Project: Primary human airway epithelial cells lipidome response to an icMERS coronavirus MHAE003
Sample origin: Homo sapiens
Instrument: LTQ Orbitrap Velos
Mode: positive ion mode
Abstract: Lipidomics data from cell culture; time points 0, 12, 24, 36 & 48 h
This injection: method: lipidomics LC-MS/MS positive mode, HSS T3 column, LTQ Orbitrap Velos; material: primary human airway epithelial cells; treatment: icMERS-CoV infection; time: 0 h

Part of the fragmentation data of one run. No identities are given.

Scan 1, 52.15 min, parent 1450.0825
706.7369 (811), 720.8535 (109), 744.7593 (999), 745.7717 (21), 758.8020 (133), 889.8325 (53), 927.8680 (49), 1391.3624 (58)

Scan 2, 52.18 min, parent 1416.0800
124.9999 (45), 184.0732 (999), 185.0769 (213), 186.0775 (105), 708.5451 (23)

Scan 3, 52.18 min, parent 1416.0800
706.8486 (412), 707.8425 (996), 708.8000 (999), 709.7780 (508), 710.7756 (73), 721.8242 (151), 722.8314 (162), 723.8221 (76), 891.8701 (80), 1356.4047 (67)

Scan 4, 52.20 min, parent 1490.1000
706.7756 (714), 707.7578 (688), 708.7200 (121), 720.7871 (95), 721.7758 (97), 782.8108 (736), 783.8052 (999), 784.7921 (227), 796.8174 (96), 797.8115 (136)

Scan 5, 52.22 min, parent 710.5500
124.9999 (26), 184.0732 (999), 185.0769 (450), 186.0775 (483), 187.0810 (113), 188.0822 (20)

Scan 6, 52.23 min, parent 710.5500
184.1889 (999), 185.1665 (417), 186.2002 (419), 187.1969 (60)

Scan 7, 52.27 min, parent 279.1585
149.1331 (161), 205.0930 (999), 205.8274 (111)

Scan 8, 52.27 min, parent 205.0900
105.0371 (46), 145.1477 (233), 149.1429 (999), 149.8194 (66), 162.0470 (56), 163.1892 (154), 164.0516 (24), 188.2250 (239)

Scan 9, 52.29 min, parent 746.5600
184.1188 (999), 185.1181 (219), 186.1368 (52), 605.7848 (22), 622.7126 (26), 686.6731 (110), 687.6593 (279), 728.8663 (32)

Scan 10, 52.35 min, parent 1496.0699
706.7584 (999), 707.8434 (592), 708.8690 (315), 721.8923 (200), 729.0725 (229), 788.8977 (514), 789.9843 (750), 790.8887 (863), 804.8394 (193), 1293.5896 (150)

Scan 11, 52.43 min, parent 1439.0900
706.7602 (896), 707.7545 (352), 720.7474 (131), 731.8563 (76), 732.7826 (999), 733.7655 (372), 746.7598 (140), 747.7705 (57), 889.8348 (51), 915.9034 (55)

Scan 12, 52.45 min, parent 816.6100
184.1033 (734), 475.4359 (34), 476.4452 (29), 478.4104 (34), 629.7424 (120), 630.7461 (183), 631.7492 (999), 632.7044 (33), 731.7888 (39), 798.8348 (96)

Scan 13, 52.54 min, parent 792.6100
184.1750 (110), 605.7310 (510), 606.8794 (341), 607.7628 (999), 651.8080 (100), 707.7899 (118), 733.7020 (284), 734.8002 (95), 774.9171 (614), 775.7993 (95)

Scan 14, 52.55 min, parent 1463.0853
707.8130 (36), 732.8151 (999), 733.7754 (349), 746.8068 (147), 747.8171 (53), 757.8144 (41), 758.8810 (30), 915.8822 (62), 916.8823 (25), 1405.4019 (29)

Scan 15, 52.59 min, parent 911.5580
283.1493 (432), 283.8274 (79), 629.7996 (312), 650.8328 (54), 651.7954 (999), 652.4604 (46), 669.8557 (70)

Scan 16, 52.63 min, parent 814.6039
94.9013 (32), 95.0856 (124), 184.0731 (999), 339.2856 (39), 378.2978 (37), 570.8784 (32), 629.5490 (978), 713.8168 (36), 733.7803 (32), 777.6226 (37)

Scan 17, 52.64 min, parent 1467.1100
732.8486 (588), 733.8007 (999), 734.7573 (653), 735.7485 (102), 746.7985 (83), 747.8138 (142), 748.7701 (103), 916.8956 (64), 917.8845 (49), 1407.4304 (61)

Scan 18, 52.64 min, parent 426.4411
125.1260 (163), 173.1896 (174), 253.2472 (242), 310.3798 (192), 355.4335 (272), 356.3924 (175), 367.4542 (494), 370.4415 (999), 392.6696 (291), 407.6609 (361)

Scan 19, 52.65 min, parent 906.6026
287.2221 (286), 429.3399 (122), 733.7908 (117), 831.2327 (104), 835.2688 (112), 849.0626 (170), 872.2437 (88), 888.0145 (177), 889.0045 (999), 889.9192 (119)

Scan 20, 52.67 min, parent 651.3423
184.1130 (70), 322.1520 (423), 593.6036 (33), 594.6810 (76), 595.5291 (55), 632.9995 (80), 633.8994 (205), 634.5162 (999)

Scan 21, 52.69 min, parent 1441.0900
706.7963 (518), 707.8209 (936), 708.8044 (565), 721.8450 (134), 732.8713 (495), 733.8273 (999), 734.8151 (631), 735.8955 (115), 747.8416 (149), 748.8363 (92)

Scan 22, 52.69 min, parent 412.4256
328.7376 (943), 367.8248 (999), 396.6903 (853)

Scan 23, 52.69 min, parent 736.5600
124.9999 (58), 127.0040 (21), 184.0733 (999), 185.0770 (425), 186.0776 (456), 187.0810 (111), 188.0826 (20)

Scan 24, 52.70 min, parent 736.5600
184.1597 (999), 185.1059 (525), 186.1389 (606), 187.1459 (142), 188.0939 (24), 595.7075 (38), 677.1716 (30), 677.8904 (29), 693.8740 (35), 718.8599 (37)

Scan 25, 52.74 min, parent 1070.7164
498.5218 (42), 566.7810 (105), 584.7954 (999), 585.9152 (29), 746.7751 (148), 757.8734 (21), 908.0029 (48), 908.9550 (323), 1053.0359 (53)

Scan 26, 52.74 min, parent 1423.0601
689.9097 (120), 690.7943 (999), 691.8088 (491), 704.8033 (111), 706.8258 (133), 716.8885 (178), 732.7916 (629), 733.9379 (325), 747.8680 (93), 916.9270 (127)

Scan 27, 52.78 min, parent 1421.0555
184.0734 (999), 185.0770 (78), 355.3717 (66), 732.4978 (59), 1233.6473 (89), 1255.6710 (62), 1263.1185 (82), 1268.5642 (155), 1295.7350 (75), 1297.2363 (102)

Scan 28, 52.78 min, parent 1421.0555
678.9703 (92), 688.7450 (849), 689.7375 (533), 702.8333 (145), 732.7300 (999), 733.7643 (387), 746.8217 (124), 871.4650 (58), 915.9868 (66), 1362.4908 (187)

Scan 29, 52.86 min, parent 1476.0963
732.7681 (893), 733.8853 (52), 743.8999 (60), 744.7920 (999), 746.7976 (130), 758.8545 (120), 915.9281 (47), 927.8409 (57), 1110.1759 (50), 1417.5897 (41)

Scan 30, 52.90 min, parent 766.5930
184.1392 (999), 184.8195 (112), 625.7303 (72), 707.7820 (28), 748.8452 (119)

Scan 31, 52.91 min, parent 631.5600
145.0274 (207), 177.2144 (318), 268.3002 (222), 272.3167 (416), 341.4032 (471), 345.3770 (622), 346.4161 (999), 347.4046 (789), 557.8446 (242), 613.7513 (313)

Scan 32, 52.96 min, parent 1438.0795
705.8745 (69), 706.7617 (819), 720.7838 (135), 732.7877 (999), 733.7879 (33), 746.7758 (166), 889.8654 (46), 915.8595 (94), 916.8953 (41), 1379.3911 (50)

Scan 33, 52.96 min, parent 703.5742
184.1050 (999), 184.7956 (125), 562.7119 (62), 685.8027 (173)

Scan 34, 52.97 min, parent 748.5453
184.0933 (999), 563.7541 (401), 564.8578 (142), 565.7038 (227), 607.7627 (150), 661.7345 (107), 688.7782 (194), 689.7726 (791), 730.8269 (463), 731.7089 (99)

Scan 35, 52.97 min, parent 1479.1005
732.7711 (859), 733.8187 (488), 734.8369 (179), 735.9650 (210), 736.8400 (180), 745.8047 (398), 746.7888 (267), 747.8500 (590), 748.8619 (999), 760.3655 (178)

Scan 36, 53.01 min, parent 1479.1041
732.7751 (550), 733.7655 (944), 734.7675 (519), 744.8391 (505), 745.8196 (747), 746.7874 (999), 747.7933 (370), 758.8203 (93), 760.8082 (123), 1419.4093 (113)

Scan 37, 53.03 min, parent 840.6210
93.8811 (59), 163.0134 (64), 184.0732 (999), 227.2010 (90), 479.3116 (64), 535.3924 (56), 655.5635 (152), 657.3759 (114), 803.0634 (61), 811.7641 (57)

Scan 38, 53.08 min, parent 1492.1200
732.8193 (859), 733.7983 (913), 734.7706 (185), 746.8331 (104), 747.8227 (141), 758.7996 (872), 759.8035 (999), 760.7861 (239), 772.8418 (122), 773.8176 (144)

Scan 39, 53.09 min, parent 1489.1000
706.7766 (109), 732.7679 (872), 733.7837 (270), 746.8183 (138), 755.8693 (100), 756.8059 (999), 757.8683 (331), 770.7870 (147), 782.8669 (126), 783.8236 (111)

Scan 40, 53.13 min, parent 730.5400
184.1362 (999), 185.1316 (30), 546.6902 (21), 669.8110 (76), 670.7191 (442), 671.7130 (109), 711.8451 (25), 712.8036 (26)

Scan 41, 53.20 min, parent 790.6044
603.8552 (70), 604.7820 (101), 605.8663 (752), 649.8232 (25), 732.2144 (61), 732.8947 (999)

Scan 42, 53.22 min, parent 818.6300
184.2270 (358), 518.6166 (268), 631.8130 (305), 632.6749 (254), 633.9037 (431), 732.8580 (280), 733.8463 (999), 760.8918 (304), 800.9202 (651), 801.8558 (259)

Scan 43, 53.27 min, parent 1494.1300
732.8046 (350), 733.8348 (822), 734.8278 (793), 735.8110 (406), 747.8441 (130), 758.8661 (362), 759.8562 (861), 760.8434 (999), 761.8380 (493), 774.8695 (142)

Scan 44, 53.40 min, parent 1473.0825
714.8551 (164), 715.8633 (203), 716.8318 (999), 730.8408 (138), 732.7972 (327), 742.8300 (363), 758.8264 (749), 759.8814 (205), 772.8612 (129), 941.9459 (113)

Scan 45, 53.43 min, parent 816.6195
184.1461 (220), 528.6144 (22), 629.8599 (147), 630.8351 (123), 631.7189 (999), 758.8230 (456), 799.7423 (31)

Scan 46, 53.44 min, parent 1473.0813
714.8821 (902), 715.8778 (491), 732.7753 (434), 733.7848 (171), 740.8920 (643), 741.9917 (182), 758.8638 (999), 759.9061 (436), 772.9746 (156), 897.9801 (79)

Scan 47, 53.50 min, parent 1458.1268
308.3018 (132), 700.6165 (76), 733.2300 (118), 738.8093 (71), 742.8912 (66), 758.8765 (81), 882.9459 (999), 883.8204 (834), 1269.9122 (86), 1270.8965 (116)

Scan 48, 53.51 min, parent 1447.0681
690.7092 (352), 691.7627 (100), 716.7274 (999), 717.8047 (466), 732.7539 (602), 733.8021 (302), 746.8542 (165), 758.7769 (230), 759.8033 (144), 915.8934 (246)

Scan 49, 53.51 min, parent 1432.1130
104.1072 (226), 308.0655 (999), 367.7090 (70), 759.4984 (77), 1142.7753 (72), 1206.6367 (70), 1262.6257 (140), 1263.0709 (146), 1297.5801 (137), 1300.7952 (83)

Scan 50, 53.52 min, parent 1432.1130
308.2744 (139), 716.8027 (46), 733.7130 (102), 742.7029 (83), 760.0846 (41), 856.7977 (731), 857.8326 (938), 860.2655 (45), 882.8585 (760), 883.8492 (999)

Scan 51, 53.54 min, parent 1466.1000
732.8035 (950), 733.7904 (999), 734.7566 (214), 746.7892 (130), 747.8020 (152), 748.8553 (31), 759.8147 (30), 915.8232 (51), 916.8715 (70), 1406.4037 (41)

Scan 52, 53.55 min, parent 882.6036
308.1735 (740), 387.7183 (193), 559.6840 (251), 605.8726 (206), 616.8815 (319), 627.7536 (568), 628.5435 (473), 822.7415 (999), 865.0835 (392), 866.0186 (199)

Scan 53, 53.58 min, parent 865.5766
599.7448 (20), 605.9099 (39), 680.7776 (26), 732.8198 (164), 733.8196 (270), 734.8529 (999), 735.9006 (27), 847.8951 (46)

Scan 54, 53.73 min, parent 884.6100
549.7841 (301), 602.5634 (370), 604.8397 (449), 605.8107 (305), 690.8115 (879), 765.0627 (293), 824.9022 (999), 825.9861 (294), 826.8977 (927), 866.9333 (404)

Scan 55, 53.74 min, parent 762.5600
124.9998 (27), 184.0732 (999), 185.0769 (175), 186.0775 (170), 187.0809 (38)

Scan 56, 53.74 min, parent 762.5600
184.2038 (628), 185.2074 (203), 186.2326 (163), 187.2076 (24), 577.7637 (999), 621.9100 (57)

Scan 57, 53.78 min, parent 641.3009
340.1828 (187), 622.8920 (62), 624.3816 (999)

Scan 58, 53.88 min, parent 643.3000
341.3020 (36), 342.2680 (119), 623.2849 (47), 624.9438 (87), 625.8533 (194), 626.5253 (999), 627.4039 (44)

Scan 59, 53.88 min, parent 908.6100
566.9017 (104), 584.8485 (999), 643.5942 (75), 732.8293 (70), 746.9396 (142), 849.1337 (87), 850.8689 (99), 865.0616 (64), 891.1074 (259), 891.8936 (64)

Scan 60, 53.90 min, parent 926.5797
256.2814 (58), 732.7722 (999), 733.7252 (24), 758.9684 (21), 809.9579 (24), 909.0955 (36)
